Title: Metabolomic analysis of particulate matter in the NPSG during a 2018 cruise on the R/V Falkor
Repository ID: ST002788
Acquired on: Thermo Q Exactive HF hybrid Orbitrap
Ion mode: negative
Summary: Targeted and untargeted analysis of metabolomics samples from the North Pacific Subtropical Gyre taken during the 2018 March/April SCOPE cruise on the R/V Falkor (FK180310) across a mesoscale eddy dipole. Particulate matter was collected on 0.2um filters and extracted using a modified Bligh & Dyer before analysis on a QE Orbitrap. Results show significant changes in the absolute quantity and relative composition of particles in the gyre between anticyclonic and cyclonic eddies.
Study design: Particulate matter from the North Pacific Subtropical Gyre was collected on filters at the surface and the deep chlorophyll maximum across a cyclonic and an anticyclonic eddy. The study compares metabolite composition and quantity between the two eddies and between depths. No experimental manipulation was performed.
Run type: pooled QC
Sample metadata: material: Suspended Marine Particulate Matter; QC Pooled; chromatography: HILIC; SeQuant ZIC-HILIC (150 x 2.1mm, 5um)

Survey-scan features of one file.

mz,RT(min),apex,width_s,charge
134.960,10.35,3.2e5,62,-
241.108,10.35,1.0e5,8,-
206.075,10.36,1.9e5,21,-
149.994,10.36,1.4e5,48,-
168.005,10.36,9.1e4,16,-
61.004,10.38,1.6e5,16,-
60.016,10.38,1.2e5,26,-
116.019,10.38,1.0e5,55,-
114.935,10.39,2.9e5,98,-
117.003,10.39,1.2e5,12,-
140.965,10.41,4.5e5,89,-
243.124,10.42,1.7e5,45,-
245.103,10.42,1.2e5,54,-
273.099,10.42,1.1e5,41,-
174.889,10.42,1.1e5,9,-
95.024,10.42,9.9e4,9,-
61.010,10.44,1.7e5,35,-
76.969,10.45,6.6e5,106,-
74.024,10.45,3.1e5,14,-
172.957,10.45,2.8e5,45,-
61.017,10.45,2.7e5,8,-
171.102,10.45,1.6e5,63,-
136.076,10.45,1.1e5,44,-
201.113,10.47,1.2e5,63,-
87.044,10.48,3.7e5,152,-
277.130,10.48,2.4e5,103,-
257.939,10.48,2.3e5,13,-
158.008,10.48,9.5e4,39,-
143.071,10.50,3.0e5,66,-
227.449,10.50,1.5e5,34,-
60.974,10.50,1.3e5,17,-
155.071,10.50,1.0e5,24,-
60.870,10.51,4.9e5,16,-
221.067,10.51,1.4e5,108,-
256.947,10.51,1.1e5,30,-
134.981,10.53,6.5e5,52,-
152.970,10.54,1.2e5,47,-
87.019,10.56,9.2e4,8,-
317.161,10.57,9.9e4,35,-
198.956,10.61,1.1e5,48,-
136.076,10.62,1.2e5,67,-
391.021,10.62,9.8e4,9,-
95.024,10.64,1.7e5,9,-
108.019,10.64,1.1e5,7,-
137.035,10.64,1.1e5,8,-
95.979,10.65,2.9e5,92,-
130.040,10.67,4.3e5,4,-
60.957,10.67,2.3e5,10,-
96.976,10.67,2.2e5,57,-
346.057,10.67,1.6e5,13,-
187.097,10.67,1.5e5,18,-
97.065,10.67,1.4e5,156,-
61.027,10.68,2.3e5,29,-
174.941,10.68,1.4e5,102,-
164.939,10.71,9.6e4,8,-
125.899,10.73,2.8e5,117,-
60.016,10.73,9.1e4,5,-
257.940,10.73,9.0e4,9,-
60.979,10.74,1.6e5,9,-
60.870,10.76,4.6e5,6,-
163.062,10.76,3.4e5,9,-
147.067,10.76,2.6e5,11,-
61.036,10.76,2.2e5,56,-
90.009,10.76,1.5e5,9,-
144.056,10.76,1.3e5,36,-
154.947,10.76,1.3e5,53,-
198.078,10.76,1.2e5,15,-
60.979,10.79,1.4e5,18,-
155.071,10.79,1.0e5,8,-
91.029,10.80,7.1e5,11,-
65.013,10.80,4.7e5,8,-
120.056,10.80,3.9e5,11,-
122.035,10.80,3.5e5,11,-
133.051,10.80,3.0e5,12,-
162.067,10.80,1.9e5,12,-
121.040,10.80,1.5e5,28,-
111.019,10.80,1.2e5,21,-
146.035,10.80,1.2e5,5,-
97.040,10.80,1.2e5,18,-
210.078,10.80,1.0e5,11,-
107.024,10.82,2.4e5,10,-
83.993,10.82,1.1e5,18,-
190.974,10.83,5.3e5,194,-
317.055,10.83,4.4e5,16,-
68.013,10.83,4.2e5,7,-
82.029,10.83,3.4e5,8,-
60.967,10.85,6.2e5,6,-
92.024,10.85,5.2e5,7,-
186.025,10.85,3.0e5,11,-
102.055,10.85,2.7e5,14,-
149.046,10.85,1.7e5,10,-
125.035,10.85,1.7e5,19,-
172.062,10.85,1.2e5,25,-
113.060,10.85,1.2e5,51,-
61.002,10.86,6.3e5,6,-
128.034,10.86,3.0e5,15,-
157.123,10.86,2.7e5,197,-
115.003,10.88,2.5e5,22,-
114.019,10.88,1.6e5,34,-
117.003,10.88,1.1e5,33,-
194.997,10.88,1.1e5,14,-
146.072,10.88,1.1e5,9,-
219.175,10.89,2.6e5,136,-
127.896,10.89,1.1e5,47,-
115.075,10.91,4.8e5,72,-
60.870,10.92,5.4e5,13,-
61.017,10.94,4.8e5,7,-
153.019,10.94,1.4e5,21,-
112.985,10.94,1.1e5,19,-
160.979,10.94,9.9e4,24,-
60.967,10.95,6.5e5,5,-
80.964,10.95,6.2e5,33,-
65.997,10.95,3.0e5,11,-
134.960,10.95,2.9e5,100,-
111.055,10.95,1.9e5,9,-
138.066,10.95,1.6e5,8,-
137.035,10.95,1.3e5,9,-
208.950,10.95,1.0e5,36,-
389.127,10.97,2.6e5,12,-
352.146,10.97,2.5e5,13,-
227.450,10.97,1.8e5,50,-
391.123,10.97,1.1e5,12,-
168.005,10.98,9.3e4,14,-
83.993,11.00,1.0e5,12,-
151.039,11.00,9.1e4,16,-
375.119,11.01,2.4e5,12,-
341.109,11.01,9.5e4,5,-
348.870,11.03,3.6e5,53,-
146.072,11.04,1.4e5,21,-
61.008,11.04,1.3e5,20,-
99.019,11.04,1.2e5,53,-
103.998,11.04,9.0e4,6,-
61.004,11.06,1.8e5,24,-
112.985,11.06,1.1e5,8,-
214.071,11.07,4.4e5,45,-
245.103,11.07,1.4e5,10,-
256.947,11.07,1.1e5,9,-
73.028,11.09,4.6e5,138,-
201.113,11.09,1.1e5,5,-
101.060,11.10,2.6e5,131,-
172.010,11.10,1.1e5,11,-
203.056,11.10,9.6e4,53,-
138.019,11.10,9.4e4,43,-
131.034,11.12,6.2e5,34,-
68.013,11.13,5.1e5,4,-
148.051,11.13,5.0e5,5,-
157.051,11.13,4.4e5,6,-
92.024,11.13,4.3e5,5,-
136.051,11.13,4.3e5,5,-
171.067,11.13,4.3e5,7,-
82.029,11.13,4.0e5,5,-
134.035,11.13,3.9e5,5,-
163.062,11.13,3.3e5,6,-
81.045,11.13,3.2e5,5,-
122.035,11.13,3.2e5,5,-
107.024,11.13,2.9e5,4,-
65.997,11.13,2.9e5,5,-
98.024,11.13,2.8e5,13,-
150.067,11.13,2.8e5,11,-
95.024,11.13,2.5e5,8,-
259.119,11.13,2.3e5,84,-
96.008,11.13,2.0e5,9,-
111.019,11.13,1.4e5,4,-
191.056,11.15,5.4e5,106,-
65.013,11.15,4.3e5,5,-
120.056,11.15,3.7e5,5,-
132.029,11.15,3.4e5,14,-
177.077,11.15,1.9e5,6,-
138.066,11.15,1.6e5,14,-
149.046,11.15,1.5e5,24,-
135.982,11.15,1.2e5,97,-
249.977,11.16,6.3e5,195,-
346.872,11.18,4.8e5,132,-
198.078,11.18,1.6e5,13,-
110.933,11.18,1.0e5,28,-
201.113,11.19,1.1e5,12,-
152.970,11.19,9.5e4,33,-
249.970,11.21,2.1e5,183,-
152.035,11.21,1.1e5,16,-
85.028,11.22,3.5e5,148,-
103.998,11.22,1.2e5,7,-
116.019,11.22,1.1e5,15,-
108.019,11.24,1.6e5,15,-
61.009,11.24,1.4e5,20,-
60.016,11.24,1.1e5,14,-
72.008,11.24,9.3e4,11,-
60.870,11.25,5.3e5,5,-
130.040,11.25,4.3e5,10,-
118.040,11.25,3.9e5,5,-
186.078,11.25,2.8e5,14,-
90.009,11.25,2.4e5,7,-
96.911,11.25,2.3e5,5,-
196.025,11.25,2.1e5,24,-
158.008,11.25,1.4e5,27,-
146.035,11.25,1.4e5,13,-
133.040,11.25,1.2e5,13,-
121.040,11.25,1.1e5,8,-
113.035,11.25,9.5e4,5,-
185.154,11.27,9.1e4,21,-
189.040,11.30,2.8e5,92,-
